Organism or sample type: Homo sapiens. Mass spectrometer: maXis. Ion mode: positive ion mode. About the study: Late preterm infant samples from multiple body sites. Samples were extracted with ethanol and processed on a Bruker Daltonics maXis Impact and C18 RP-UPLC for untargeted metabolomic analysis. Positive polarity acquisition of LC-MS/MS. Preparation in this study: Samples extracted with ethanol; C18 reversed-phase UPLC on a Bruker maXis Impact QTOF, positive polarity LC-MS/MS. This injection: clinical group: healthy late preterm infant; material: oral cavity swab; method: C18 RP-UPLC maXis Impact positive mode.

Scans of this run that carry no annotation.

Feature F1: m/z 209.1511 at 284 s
[
77.0386:9.40%
93.0674:3.11%
95.0488:13.44%
105.0324:100.00%
105.0693:3.23%
106.0356:5.68%
149.0579:40.41%
]

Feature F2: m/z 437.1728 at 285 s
[
149.0579:3.11%
215.0171:3.41%
237.0960:3.90%
291.1892:4.03%
377.1507:4.82%
417.2553:10.58%
435.1569:100.00%
435.2662:71.04%
437.1722:11.96%
]

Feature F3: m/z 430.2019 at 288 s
[
97.0998:21.44%
107.0847:21.39%
125.0941:81.54%
149.0576:100.00%
171.0989:20.72%
175.1100:50.20%
189.1102:58.89%
227.1259:88.33%
235.1306:88.87%
245.1353:83.79%
]

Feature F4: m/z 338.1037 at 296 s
[
97.0607:16.57%
105.0318:37.47%
135.0749:19.58%
147.0807:18.46%
149.0988:20.72%
153.0886:21.09%
197.0109:32.41%
215.0206:64.02%
318.2421:21.48%
338.1041:100.00%
]

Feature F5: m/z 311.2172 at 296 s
[
93.0684:7.86%
105.0328:38.99%
107.0834:11.22%
119.0842:10.14%
149.0577:100.00%
149.0952:8.75%
163.1095:12.77%
165.1248:7.48%
215.0212:8.91%
293.2043:11.88%
]

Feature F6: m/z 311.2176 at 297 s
[
93.0675:9.40%
95.0831:9.00%
105.0327:45.34%
107.0831:10.17%
109.1005:12.37%
119.0852:9.27%
149.0577:100.00%
149.0945:10.10%
235.0846:13.90%
293.2098:14.70%
]

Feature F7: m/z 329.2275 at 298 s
[
105.0325:28.96%
109.0994:7.47%
133.0992:5.11%
139.1113:9.13%
149.0579:100.00%
151.1105:5.18%
155.1067:5.25%
157.1207:9.53%
211.1295:5.54%
293.2069:11.60%
]

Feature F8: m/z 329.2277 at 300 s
[
95.0838:4.82%
105.0324:30.08%
119.0852:4.73%
125.0939:5.22%
139.1080:4.99%
149.0578:100.00%
175.1088:4.91%
193.1205:11.24%
211.1298:13.90%
293.2071:15.44%
]

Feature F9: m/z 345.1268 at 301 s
[
105.0323:100.00%
106.0365:7.86%
107.0849:7.33%
109.1002:10.44%
135.0421:6.87%
163.0733:93.46%
164.0766:15.28%
179.0690:6.84%
193.1217:4.81%
293.2085:8.75%
]

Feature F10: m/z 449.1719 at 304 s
[
139.1097:3.38%
149.0574:3.23%
215.0205:3.24%
227.1232:3.74%
241.1410:3.36%
245.1351:3.03%
333.0901:23.34%
334.0940:4.67%
447.2497:3.87%
449.1726:100.00%
]

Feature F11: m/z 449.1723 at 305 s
[
105.0322:6.32%
149.0572:4.65%
215.0196:6.57%
229.0665:6.65%
237.1069:3.91%
271.2007:3.67%
333.0881:20.00%
447.2292:11.60%
447.2708:9.74%
449.1717:100.00%
]

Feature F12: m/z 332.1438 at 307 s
[
105.0324:24.13%
121.0258:13.65%
149.0576:100.00%
150.0611:6.82%
165.0521:18.41%
]

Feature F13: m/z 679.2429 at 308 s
[
337.1005:52.29%
338.1043:7.85%
351.2119:3.66%
353.0947:100.00%
354.0981:7.80%
365.1311:94.34%
366.1368:21.92%
369.1877:3.33%
371.1692:4.96%
387.1972:6.68%
]

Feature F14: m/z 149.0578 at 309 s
[
77.0388:23.32%
95.0477:24.15%
105.0331:100.00%
106.0362:4.63%
149.0565:12.77%
]

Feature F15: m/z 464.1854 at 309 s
[
105.0326:10.94%
149.0213:32.25%
149.0579:100.00%
150.0615:9.73%
193.0828:7.27%
215.0193:3.27%
233.0753:4.40%
461.2507:3.84%
]

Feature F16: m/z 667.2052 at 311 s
[
335.1840:3.38%
337.1004:56.54%
338.1018:11.03%
351.2094:4.56%
353.0952:100.00%
353.1906:3.85%
353.2241:6.25%
354.0984:20.20%
371.1656:3.15%
622.0216:5.27%
]

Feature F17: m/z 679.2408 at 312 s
[
337.1006:62.35%
338.1032:13.71%
365.1314:100.00%
366.1357:24.72%
367.1357:3.35%
387.2060:3.12%
]

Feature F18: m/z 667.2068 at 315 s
[
227.1392:5.10%
287.1586:4.25%
335.1779:8.31%
335.2132:12.08%
337.0999:100.00%
338.1035:19.95%
353.0946:87.65%
354.0973:17.24%
549.2192:6.71%
609.2429:11.41%
]

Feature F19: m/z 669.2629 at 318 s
[
169.0992:13.27%
227.1391:23.72%
287.1597:8.73%
429.1828:8.06%
489.2031:15.61%
549.2227:30.05%
550.2226:9.40%
609.2424:58.69%
610.2460:21.44%
669.2632:100.00%
]

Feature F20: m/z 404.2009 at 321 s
[
69.0339:5.77%
83.0480:4.51%
93.0685:18.64%
105.0681:100.00%
106.0713:6.67%
119.0494:3.87%
121.0626:80.47%
122.0650:3.79%
129.0523:12.37%
147.0657:7.65%
]

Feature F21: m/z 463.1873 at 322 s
[
149.0553:1.37%
215.0240:1.24%
233.0752:3.78%
261.1076:1.20%
347.1048:18.57%
348.1068:3.45%
460.2715:1.27%
461.2375:2.00%
461.2766:3.23%
463.1873:100.00%
]

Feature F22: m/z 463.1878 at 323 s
[
105.0332:3.17%
125.0917:2.16%
149.0598:2.34%
233.0747:2.03%
243.0795:7.78%
347.1047:19.45%
348.1071:3.45%
389.2169:1.63%
461.2808:6.42%
463.1865:100.00%
]

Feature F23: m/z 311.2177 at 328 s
[
93.0692:13.24%
105.0326:45.87%
105.0668:10.08%
107.0846:6.50%
119.0472:9.01%
131.0841:12.96%
133.0990:7.91%
149.0572:100.00%
215.0184:6.91%
275.1983:6.63%
]

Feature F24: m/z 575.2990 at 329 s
[
189.1074:3.96%
227.1242:10.06%
261.1054:64.55%
262.1083:10.27%
335.0822:5.26%
337.0998:100.00%
338.1042:17.79%
365.1297:26.56%
366.1367:8.42%
573.3073:5.58%
]

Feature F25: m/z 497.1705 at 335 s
[
149.0567:4.94%
187.1113:4.82%
233.0732:6.21%
261.1058:25.51%
277.0652:10.87%
285.0599:9.16%
381.0851:4.90%
495.2854:6.05%
495.3216:4.86%
497.1702:100.00%
]

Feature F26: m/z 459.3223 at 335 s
[
97.1005:2.68%
105.0321:3.99%
149.0577:3.83%
215.0197:2.68%
227.1233:2.75%
389.2090:2.62%
441.2521:2.85%
457.2521:6.07%
457.3091:7.75%
459.3221:100.00%
]

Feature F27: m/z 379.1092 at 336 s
[
95.0844:4.68%
105.0301:6.92%
149.0560:19.85%
150.0608:4.80%
193.1214:4.61%
215.0131:5.83%
285.0609:5.83%
377.1786:7.29%
377.2232:7.65%
379.1091:100.00%
]

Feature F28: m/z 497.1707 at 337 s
[
133.0865:4.37%
147.0738:4.37%
163.1098:5.47%
197.0097:4.90%
215.0177:8.09%
233.0719:8.06%
261.1036:25.00%
277.0627:5.25%
495.2974:4.56%
497.1678:100.00%
]

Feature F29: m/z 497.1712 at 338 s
[
89.0579:2.29%
121.1000:2.01%
215.0192:2.82%
233.0751:11.84%
261.1038:14.56%
285.0622:2.01%
305.0949:2.41%
381.0882:9.17%
495.2788:2.51%
497.1710:100.00%
]

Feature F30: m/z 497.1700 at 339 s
[
197.0105:2.26%
233.0739:14.23%
234.0778:2.30%
261.1066:10.72%
285.0582:3.73%
305.0934:2.07%
381.0870:14.22%
382.0923:4.72%
495.2814:2.08%
497.1703:100.00%
]

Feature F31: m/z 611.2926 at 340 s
[
267.1551:17.58%
337.0974:14.93%
365.1325:10.24%
399.0663:14.44%
417.0784:11.16%
423.1937:24.67%
437.2112:10.92%
553.2562:9.75%
609.3488:15.86%
611.2961:100.00%
]

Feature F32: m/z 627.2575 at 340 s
[
133.0830:5.09%
227.1235:9.42%
407.0469:5.33%
457.1697:5.94%
542.0030:11.63%
567.2209:5.15%
623.0194:8.55%
624.0245:100.00%
625.0246:14.01%
627.2567:11.45%
]

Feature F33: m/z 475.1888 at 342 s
[
105.0315:22.40%
149.0570:100.00%
150.0597:14.45%
163.0730:11.26%
193.0837:4.95%
215.0224:4.56%
257.1024:5.23%
361.1213:5.68%
473.2476:6.29%
473.3004:8.52%
]

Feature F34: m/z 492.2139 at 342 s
[
105.0335:12.82%
147.1151:5.84%
149.0199:9.98%
149.0571:100.00%
150.0597:7.91%
163.0721:13.21%
233.0728:43.63%
277.0643:7.48%
381.0897:33.72%
489.2668:7.19%
]

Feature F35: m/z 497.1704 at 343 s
[
129.0501:5.45%
233.0746:23.66%
234.0788:2.61%
261.1046:5.09%
277.0640:13.93%
278.0670:2.47%
375.1336:1.90%
381.0886:24.05%
382.0915:5.46%
497.1704:100.00%
]

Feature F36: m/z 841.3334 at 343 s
[
279.1704:6.02%
339.1909:6.67%
601.2479:3.68%
661.2742:5.13%
721.2943:9.74%
722.2928:4.48%
781.3127:30.64%
782.3190:12.17%
783.3162:3.75%
841.3325:100.00%
]

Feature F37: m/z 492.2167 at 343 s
[
105.0316:35.52%
129.0495:17.15%
149.0188:19.58%
149.0567:100.00%
163.0728:76.86%
233.0727:25.98%
277.0627:32.62%
381.0880:21.44%
489.2786:15.12%
489.3068:16.10%
]

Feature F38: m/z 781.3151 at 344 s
[
279.1702:10.84%
339.1903:6.29%
391.0798:7.01%
601.2606:6.82%
661.2656:9.77%
721.2914:34.74%
722.2928:13.79%
723.2923:6.24%
779.4562:5.80%
781.3140:100.00%
]

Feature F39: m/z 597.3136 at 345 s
[
189.1091:5.87%
211.0926:4.84%
227.1226:5.45%
319.1401:5.04%
407.0521:6.86%
409.2163:20.28%
410.2195:7.17%
437.2051:8.61%
595.3350:32.37%
597.3163:100.00%
]

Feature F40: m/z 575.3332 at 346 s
[
125.0941:11.92%
171.0985:8.54%
189.1087:16.28%
227.1237:28.76%
245.1354:8.88%
261.1062:55.66%
337.1005:100.00%
338.1033:17.15%
365.1292:24.50%
366.1342:8.78%
]

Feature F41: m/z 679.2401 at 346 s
[
337.1004:53.12%
338.1025:8.92%
365.1299:100.00%
366.1339:25.17%
367.1386:4.21%
367.2055:4.70%
677.4327:3.41%
]

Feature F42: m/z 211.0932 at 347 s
[
77.0390:12.26%
91.0530:3.58%
95.0479:12.46%
105.0317:100.00%
106.0371:3.78%
149.0576:42.82%
150.0585:3.06%
]

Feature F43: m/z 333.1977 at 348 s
[
105.0317:34.45%
106.0342:3.59%
149.0571:100.00%
150.0607:11.91%
197.0107:3.60%
215.0226:3.24%
333.1964:4.89%
]

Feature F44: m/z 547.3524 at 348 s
[
233.0750:25.66%
261.1044:4.97%
335.2201:4.61%
337.0986:100.00%
338.1017:21.47%
431.2694:7.99%
544.3134:5.34%
545.2695:4.70%
545.3422:38.04%
547.3532:91.70%
]

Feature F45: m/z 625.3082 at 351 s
[
477.9805:4.77%
539.9964:11.40%
558.0067:4.18%
622.0182:100.00%
623.0211:26.37%
625.3077:3.09%
]

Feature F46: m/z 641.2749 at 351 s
[
149.0567:9.72%
227.1248:43.73%
263.0768:18.96%
335.2110:10.14%
337.1007:13.51%
415.1620:8.82%
453.1713:73.58%
454.1721:11.35%
471.1841:39.87%
641.2742:100.00%
]

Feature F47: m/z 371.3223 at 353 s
[
93.0674:6.75%
105.0336:8.86%
109.0983:7.43%
119.0482:14.61%
149.0569:17.21%
215.0187:8.23%
268.2598:100.00%
269.2612:11.52%
351.1719:5.51%
369.2554:8.86%
]

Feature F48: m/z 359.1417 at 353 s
[
105.0315:100.00%
106.0351:6.93%
121.0264:88.87%
133.0984:4.28%
163.0735:95.21%
164.0778:12.19%
179.0682:71.88%
]

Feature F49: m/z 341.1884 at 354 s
[
95.0839:3.80%
105.0322:100.00%
149.0559:4.50%
163.0725:70.90%
164.0736:8.80%
215.0198:4.34%
259.1686:3.61%
269.1307:3.65%
285.1239:5.66%
341.1860:34.06%
]

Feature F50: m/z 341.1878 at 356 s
[
95.0842:3.52%
105.0318:100.00%
106.0358:4.79%
149.0565:4.86%
151.0742:3.49%
163.0727:90.97%
164.0766:4.76%
215.0198:4.67%
339.1052:3.43%
341.1887:23.43%
]

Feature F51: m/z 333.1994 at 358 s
[
105.0314:32.62%
149.0571:100.00%
150.0598:11.15%
215.0183:3.19%
331.1826:6.52%
]

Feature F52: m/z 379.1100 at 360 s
[
105.0326:27.22%
106.0361:12.52%
133.0953:4.95%
149.0573:100.00%
150.0593:32.98%
151.0620:9.42%
192.1358:6.10%
193.1174:7.24%
215.0160:5.83%
257.0755:5.12%
]

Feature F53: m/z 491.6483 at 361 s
[
105.0319:39.65%
149.0574:60.79%
215.0193:11.02%
285.0605:8.73%
334.0916:100.00%
335.0943:12.19%
371.0749:12.77%
389.0847:9.82%
475.0995:28.61%
476.1026:8.49%
]

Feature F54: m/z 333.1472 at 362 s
[
105.0320:31.08%
149.0574:100.00%
150.0610:10.42%
197.0095:4.43%
215.0193:6.72%
]

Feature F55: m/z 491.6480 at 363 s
[
105.0320:41.46%
149.0573:64.11%
215.0192:11.13%
285.0599:9.29%
334.0913:100.00%
335.0940:11.96%
371.0747:12.78%
389.0842:9.94%
475.0991:28.86%
476.1016:8.79%
]

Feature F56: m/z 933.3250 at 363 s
[
469.0390:8.47%
619.2149:100.00%
620.2182:35.23%
621.2176:10.63%
637.2246:11.19%
638.2291:3.92%
]

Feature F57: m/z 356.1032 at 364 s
[
105.0320:54.98%
119.0473:6.56%
149.0571:100.00%
150.0595:3.76%
178.9991:5.09%
197.0091:8.62%
215.0190:15.33%
267.0498:3.43%
285.0587:4.80%
311.0743:5.23%
]

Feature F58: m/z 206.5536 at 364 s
[
77.0381:17.66%
95.0470:18.51%
105.0319:100.00%
106.0360:6.29%
116.9998:8.64%
150.9816:18.08%
160.9860:14.79%
178.9983:38.79%
184.0019:5.64%
197.0090:94.63%
]

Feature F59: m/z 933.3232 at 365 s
[
373.2192:7.93%
469.0396:8.79%
619.2135:100.00%
620.2168:32.40%
621.2172:10.58%
637.2238:11.23%
638.2270:4.11%
669.3199:12.79%
670.3219:4.68%
671.4678:5.61%
]

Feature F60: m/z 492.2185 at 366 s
[
105.0315:44.46%
149.0569:70.61%
215.0195:10.19%
285.0594:9.95%
334.0906:100.00%
335.0933:9.87%
355.2084:12.19%
371.0734:14.87%
373.2206:25.71%
475.0990:27.03%
]
